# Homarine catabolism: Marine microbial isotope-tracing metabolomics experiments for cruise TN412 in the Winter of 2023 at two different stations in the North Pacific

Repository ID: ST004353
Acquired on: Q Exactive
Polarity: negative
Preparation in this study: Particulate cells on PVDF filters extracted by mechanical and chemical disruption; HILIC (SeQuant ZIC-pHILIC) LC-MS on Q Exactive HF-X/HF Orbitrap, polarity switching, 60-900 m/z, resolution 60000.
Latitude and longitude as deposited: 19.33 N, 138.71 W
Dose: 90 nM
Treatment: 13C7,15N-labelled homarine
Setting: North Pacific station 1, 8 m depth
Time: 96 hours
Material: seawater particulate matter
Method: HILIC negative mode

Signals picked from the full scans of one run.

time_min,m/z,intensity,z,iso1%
15.85,61.001,3.2e5,-,-
15.87,94.980,6.6e5,-,-
15.98,175.024,6.2e5,1,7
16.09,61.001,2.9e5,-,-
16.11,61.987,1.1e6,-,-
16.13,118.941,7.0e5,-,-
16.22,94.980,7.4e5,-,-
16.42,61.987,1.1e6,-,-
16.49,61.996,4.0e5,-,-
16.53,94.980,7.0e5,-,-
16.56,61.987,1.4e6,-,-
16.56,194.927,6.3e5,-,-
16.56,134.894,4.0e5,-,-
16.84,106.040,5.4e5,-,-
16.92,94.980,7.1e5,-,-
17.00,61.987,1.0e6,-,-
17.02,61.996,4.3e5,-,-
17.21,94.980,7.0e5,-,-
17.30,117.928,2.6e5,-,-
17.35,61.996,4.1e5,-,-
17.35,106.040,3.7e5,-,-
17.39,166.054,3.1e5,1,8
17.43,90.970,4.7e5,-,-
17.50,61.987,9.4e5,-,-
17.50,118.941,3.4e5,-,-
17.52,209.009,4.9e5,-,-
17.63,61.987,9.8e5,-,-
17.69,61.987,1.0e6,-,-
17.71,61.996,3.9e5,-,-
17.76,117.928,3.2e5,1,9
17.76,106.040,3.2e5,-,-
17.77,116.928,2.6e6,-,-
17.77,61.987,1.0e6,-,-
18.06,61.987,1.1e6,-,-
18.14,112.936,3.1e5,-,-
18.31,94.980,6.4e5,-,-
18.42,61.987,1.1e6,-,-
18.42,96.959,7.1e5,-,-
18.68,94.992,6.4e5,-,-
18.71,90.970,5.5e5,-,-
18.73,135.944,5.7e5,-,-
18.78,94.980,6.1e5,-,-
18.84,61.987,9.0e5,-,-
19.13,61.001,4.0e5,-,-
19.16,118.941,7.1e5,-,-
19.16,260.874,5.6e5,-,-
19.18,158.925,5.5e5,-,-
19.19,238.892,4.1e6,-,-
19.19,106.040,1.6e6,1,6
19.19,109.040,5.0e5,-,-
19.19,107.035,4.5e5,-,-
19.19,91.029,3.6e5,-,-
19.19,132.056,2.5e5,-,-
19.27,83.024,4.5e5,-,-
19.45,94.992,7.2e5,-,-
19.52,107.035,2.8e5,-,-
19.62,96.959,3.3e6,-,-
19.62,61.987,1.5e6,-,-
19.62,134.894,9.6e5,-,-
19.68,61.996,3.9e5,-,-
19.89,94.992,7.9e5,-,-
20.02,61.987,8.0e5,-,-
20.03,94.992,8.2e5,-,-
20.14,94.992,8.2e5,-,-
20.30,94.992,8.7e5,-,-
20.32,106.040,7.7e5,-,-
20.32,61.987,7.5e5,-,-
20.32,61.996,4.0e5,-,-
20.37,94.992,8.9e5,-,-
20.38,83.024,2.6e5,-,-
20.48,94.992,8.8e5,-,-
20.48,109.040,2.7e5,-,-
20.86,61.987,7.3e5,-,-
21.01,80.964,6.8e5,-,-
21.03,61.987,8.9e5,-,-
21.03,61.996,4.3e5,-,-
21.08,116.928,8.1e5,-,-
21.17,135.944,5.6e5,-,-
21.40,109.040,2.9e5,-,-
21.40,83.024,2.7e5,-,-
21.43,74.993,3.4e5,-,-
21.48,106.040,8.2e5,1,5
21.62,90.970,5.4e5,-,-
21.65,61.987,7.6e5,-,-
21.86,61.987,7.0e5,-,-
22.10,61.987,7.5e5,-,-
22.21,61.987,7.2e5,-,-
22.22,61.001,3.8e5,-,-
22.30,116.928,6.7e5,-,-
22.68,90.970,5.5e5,-,-
22.80,116.928,7.1e5,-,-
22.89,90.970,6.1e5,-,-
22.96,109.040,3.9e5,-,-
23.00,61.996,3.8e5,-,-
23.05,109.040,4.4e5,-,-
23.10,74.993,6.5e5,-,-
23.11,90.970,7.8e5,-,-
23.16,61.987,1.4e6,-,-
23.35,91.029,7.1e5,-,-
23.35,82.029,3.8e5,-,-
23.35,95.024,3.5e5,-,-
23.40,107.035,1.4e6,1,5
23.40,136.051,1.3e6,-,-
23.40,82.029,1.0e6,-,-
23.40,134.035,9.2e5,1,6
23.40,107.024,8.2e5,-,-
23.40,125.035,7.4e5,-,-
23.40,65.997,7.1e5,-,-
23.40,98.024,6.9e5,-,-
23.40,163.062,6.7e5,-,-
23.40,105.045,6.6e5,-,-
23.40,66.009,6.4e5,-,-
23.40,145.051,6.1e5,-,-
23.40,137.035,4.7e5,-,-
23.40,124.051,4.7e5,-,-
23.40,93.008,4.4e5,-,-
23.40,119.024,4.4e5,-,-
23.40,121.051,4.4e5,-,-
23.40,175.062,4.2e5,-,-
23.40,113.035,4.2e5,-,-
23.40,123.055,4.1e5,-,-
23.40,131.035,3.9e5,-,-
23.40,90.009,3.8e5,-,-
23.40,96.008,3.7e5,-,-
23.40,140.046,3.7e5,-,-
23.40,164.046,3.6e5,-,-
23.40,162.067,3.4e5,-,-
23.40,152.046,3.1e5,-,-
23.40,149.046,3.0e5,-,-
23.40,111.055,3.0e5,-,-
23.40,138.030,2.9e5,-,-
23.40,166.062,2.8e5,-,-
23.40,150.030,2.7e5,-,-
23.40,107.043,2.7e5,-,-
23.40,138.066,2.6e5,-,-
23.40,187.062,2.5e5,-,-
23.63,94.992,1.6e6,-,-
23.65,94.980,4.3e5,-,-
23.66,61.987,5.3e5,-,-
23.68,98.024,8.7e5,-,-
23.69,107.024,7.1e5,-,-
23.69,90.970,6.1e5,-,-
23.71,61.987,5.8e5,-,-
23.76,134.035,7.4e5,-,-
23.77,98.024,1.0e6,-,-
23.77,81.045,4.3e5,-,-
23.82,121.040,7.0e5,-,-
23.84,113.035,7.6e5,-,-
23.84,105.045,7.2e5,-,-
23.85,107.024,1.2e6,-,-
23.85,137.035,7.4e5,-,-
23.85,93.008,6.2e5,1,15
23.85,120.019,3.0e5,-,-
23.88,66.009,1.5e6,-,-
23.88,123.019,7.1e5,-,-
23.88,135.056,3.1e5,-,-
23.88,102.019,2.8e5,-,-
23.90,107.035,2.0e6,-,-
23.90,81.045,1.0e6,1,6
23.90,119.024,9.3e5,-,-
23.90,90.009,6.7e5,-,-
23.90,130.040,6.6e5,1,9
23.90,131.035,6.2e5,-,-
23.90,187.062,4.3e5,-,-
23.90,191.057,3.7e5,-,-
23.90,157.051,3.5e5,-,-
23.90,147.067,3.0e5,-,-
23.90,205.073,3.0e5,-,-
23.90,171.067,2.7e5,-,-
23.90,117.020,2.6e5,-,-
23.91,136.051,2.3e6,-,-
23.91,95.024,2.2e6,-,-
23.91,107.024,2.1e6,-,-
23.91,82.029,1.9e6,-,-
23.91,148.051,1.8e6,-,-
23.91,99.019,1.4e6,1,5
23.91,132.056,1.2e6,-,-
23.91,113.035,1.2e6,-,-
23.91,163.062,1.0e6,-,-
23.91,145.051,9.0e5,-,-
23.91,175.062,7.6e5,-,-
23.91,61.987,7.2e5,-,-
23.91,166.062,6.4e5,1,12
23.91,146.035,5.6e5,-,-
23.91,160.051,5.6e5,-,-
23.91,126.030,4.3e5,-,-
23.91,100.003,4.2e5,-,-
23.91,176.046,3.6e5,-,-
23.91,135.019,3.5e5,-,-
23.91,101.035,3.0e5,-,-
23.91,137.046,3.0e5,-,-
23.91,177.078,3.0e5,-,-
23.91,115.014,2.7e5,-,-
23.93,66.009,1.5e6,-,-
23.93,152.046,9.0e5,-,-
23.93,124.051,8.5e5,-,-
23.93,150.067,6.8e5,1,9
23.93,94.029,6.7e5,-,-
23.93,84.019,5.2e5,-,-
23.93,162.067,4.9e5,1,9
23.93,110.024,4.8e5,-,-
23.93,94.004,4.7e5,-,-
23.93,179.057,4.4e5,-,-
23.93,85.040,3.0e5,-,-
23.93,79.029,2.7e5,-,-
23.95,87.044,3.0e5,-,-
23.98,109.040,6.6e6,-,-
23.98,86.024,1.7e6,-,-
23.98,110.035,1.1e6,-,-
23.98,120.056,7.0e5,-,-
23.98,150.030,6.5e5,-,-
23.98,98.035,5.4e5,-,-
23.98,112.039,4.2e5,-,-
23.98,189.078,3.9e5,-,-
23.98,153.030,3.2e5,-,-
23.98,144.056,2.5e5,-,-
23.99,133.051,5.2e5,-,-
23.99,138.066,4.2e5,-,-
23.99,151.051,3.6e5,-,-
23.99,69.016,2.8e5,-,-
24.01,122.035,2.9e6,1,7
24.01,105.045,1.1e6,-,-
24.01,124.051,8.6e5,-,-
24.01,80.964,6.9e5,-,-
24.01,149.035,3.5e5,-,-
24.01,73.028,3.1e5,-,-
24.02,65.013,2.4e6,-,-
24.02,65.997,1.6e6,-,-
24.02,137.035,1.2e6,-,-
24.02,123.019,7.8e5,-,-
24.02,72.992,7.7e5,-,-
24.02,164.046,7.6e5,-,-
24.02,138.030,6.8e5,-,-
24.02,161.046,5.5e5,-,-
24.02,82.040,5.2e5,-,-
24.02,178.062,4.6e5,-,-
24.02,141.030,4.1e5,-,-
24.07,120.019,5.4e5,-,-
24.09,107.024,2.0e6,-,-
24.09,154.061,4.1e5,-,-
24.09,155.045,3.3e5,-,-
24.09,87.008,2.8e5,-,-
24.10,104.024,2.7e5,-,-
24.12,112.003,2.6e5,-,-
24.13,94.004,3.8e5,-,-
24.15,107.024,2.1e6,-,-
24.15,116.024,4.6e5,-,-
24.15,132.019,2.6e5,-,-
24.16,83.024,9.2e6,1,4
24.16,106.040,7.7e6,1,6
24.16,68.013,6.7e6,-,-
24.16,91.029,3.4e6,-,-
24.16,98.024,2.7e6,1,6
24.16,136.051,2.3e6,1,8
24.16,92.024,2.3e6,-,-
24.16,95.024,2.1e6,-,-
24.16,73.016,2.0e6,-,-
24.16,125.035,1.8e6,1,5
24.16,134.035,1.7e6,-,-
24.16,82.029,1.7e6,-,-
24.16,99.019,1.5e6,-,-
24.16,111.019,1.5e6,-,-
24.16,121.040,1.4e6,-,-
24.16,76.987,1.4e6,-,-
24.16,108.019,1.4e6,-,-
24.16,96.008,1.3e6,-,-
24.16,97.040,1.2e6,-,-
24.16,113.035,1.1e6,-,-
24.16,75.008,1.1e6,-,-
24.16,69.008,1.1e6,-,-
24.16,81.045,9.2e5,-,-
24.16,140.046,7.7e5,-,-
24.16,114.019,7.5e5,-,-
24.16,118.040,7.2e5,-,-
24.16,121.051,7.1e5,-,-
24.16,123.055,6.7e5,-,-
24.16,149.046,6.5e5,-,-
24.16,90.009,6.5e5,-,-
24.16,111.055,6.3e5,-,-
24.16,127.050,6.1e5,-,-
24.16,84.008,6.0e5,-,-
24.16,67.029,5.7e5,-,-
24.16,146.035,5.4e5,-,-
24.16,72.008,5.4e5,-,-
24.16,159.067,4.1e5,-,-
24.16,97.003,3.9e5,-,-
24.16,193.073,3.8e5,-,-
24.16,87.044,3.6e5,-,-
24.16,129.030,3.3e5,-,-
24.16,158.008,3.2e5,-,-
24.16,85.040,2.9e5,-,-
24.18,85.003,7.2e5,-,-
24.18,135.019,4.8e5,-,-
24.18,100.003,4.4e5,-,-
24.18,173.046,3.7e5,-,-
24.18,110.043,3.6e5,-,-
24.18,100.039,3.1e5,-,-
24.19,139.050,6.5e5,-,-
24.19,133.040,5.5e5,-,-
24.19,89.013,3.8e5,-,-
24.19,135.030,3.5e5,-,-
24.22,61.001,3.8e5,-,-
24.24,124.971,2.8e5,-,-
24.25,96.987,3.4e6,-,-
24.25,157.123,3.0e5,-,-
24.29,356.905,8.3e5,-,-
24.29,145.983,5.0e5,-,-
24.29,738.114,3.6e5,-,-
24.29,131.035,2.6e5,-,-
24.30,336.901,1.1e6,-,-
24.30,61.001,5.6e5,-,-
24.30,574.820,2.9e5,-,-
24.31,122.967,2.7e7,1,2
24.31,206.950,5.9e6,-,-
24.31,171.960,4.6e5,-,-
24.31,454.853,4.2e5,-,-
24.33,803.071,2.9e5,-,-
24.34,719.430,3.4e5,-,-
24.34,121.029,2.6e5,-,-
24.36,145.978,4.3e5,-,-
24.36,61.017,2.7e5,-,-
24.36,102.989,2.5e5,-,-
24.38,507.836,1.1e6,-,-
24.38,686.778,9.7e5,-,-
24.38,84.990,6.8e5,-,-
24.38,548.827,4.4e5,-,-
24.38,708.272,2.6e5,-,-
24.38,168.972,2.6e5,-,-
24.39,560.818,1.1e6,-,-
24.39,813.735,9.2e5,-,-
24.39,769.771,5.1e5,-,-
24.39,817.399,4.6e5,-,-
24.39,822.754,3.4e5,-,-
24.40,313.918,3.0e5,-,-
24.42,866.717,5.0e5,-,-
24.42,800.772,4.4e5,-,-
24.42,527.831,3.9e5,-,-
24.42,626.128,3.7e5,-,-
24.43,202.952,2.6e6,-,-
24.43,707.771,1.5e6,-,-
24.43,686.277,1.4e6,-,-
24.43,749.762,8.9e5,-,-
24.43,697.108,8.0e5,-,-
24.43,789.740,6.0e5,3,78
24.43,682.125,5.6e5,-,-
24.43,480.854,4.7e5,-,-
24.43,754.752,4.7e5,-,-
24.43,739.430,4.6e5,-,-
24.43,270.929,4.6e5,-,-
24.43,752.766,4.5e5,-,-
24.43,120.019,3.8e5,-,-
24.43,717.447,3.2e5,-,-
24.43,811.763,2.9e5,-,-
24.43,369.386,2.8e5,-,-
24.43,343.897,2.7e5,-,-
24.45,440.861,2.4e7,-,-
24.45,546.826,8.9e6,-,-
24.45,140.977,5.6e6,-,-
24.45,791.740,2.9e6,-,-
24.45,560.317,1.8e6,-,-
24.45,580.312,1.3e6,2,66
24.45,877.709,1.2e6,-,-
24.45,767.415,1.2e6,-,-
24.45,683.775,9.0e5,-,-
24.45,825.061,5.9e5,-,-
24.45,655.290,5.7e5,2,71
24.45,704.108,5.0e5,-,-
24.45,719.431,4.8e5,-,-
24.45,190.943,4.7e5,-,-
24.45,507.335,4.1e5,-,-
24.45,315.902,3.8e5,-,-
24.45,303.910,3.6e5,-,-
24.45,409.868,3.0e5,-,-
24.47,400.868,8.8e7,1,5
24.47,228.932,6.9e7,1,3
24.47,334.897,5.5e7,1,4
24.47,294.904,5.4e7,1,4
24.47,367.882,4.0e7,-,-
24.47,612.797,2.9e7,1,8
24.47,188.939,2.9e7,-,-
24.47,824.726,1.3e7,1,10
24.47,559.815,1.2e7,-,-
24.47,718.762,1.1e7,1,12
24.47,166.957,1.1e7,1,4
24.47,632.793,8.5e6,1,11
24.47,685.776,8.2e6,-,-
24.47,312.915,6.2e6,-,-
24.47,184.968,5.5e6,-,-
24.47,62.996,4.2e6,-,-
24.47,654.789,4.1e6,1,10
24.47,526.828,4.0e6,-,-
24.47,771.744,3.6e6,1,16
24.47,348.388,3.5e6,-,-
24.47,844.723,2.7e6,-,-
24.47,732.094,2.1e6,-,-
24.47,802.741,2.1e6,-,-
24.47,696.777,2.0e6,-,-
24.47,789.405,1.8e6,-,-
24.47,590.815,1.8e6,-,-
24.47,633.295,1.6e6,2,57
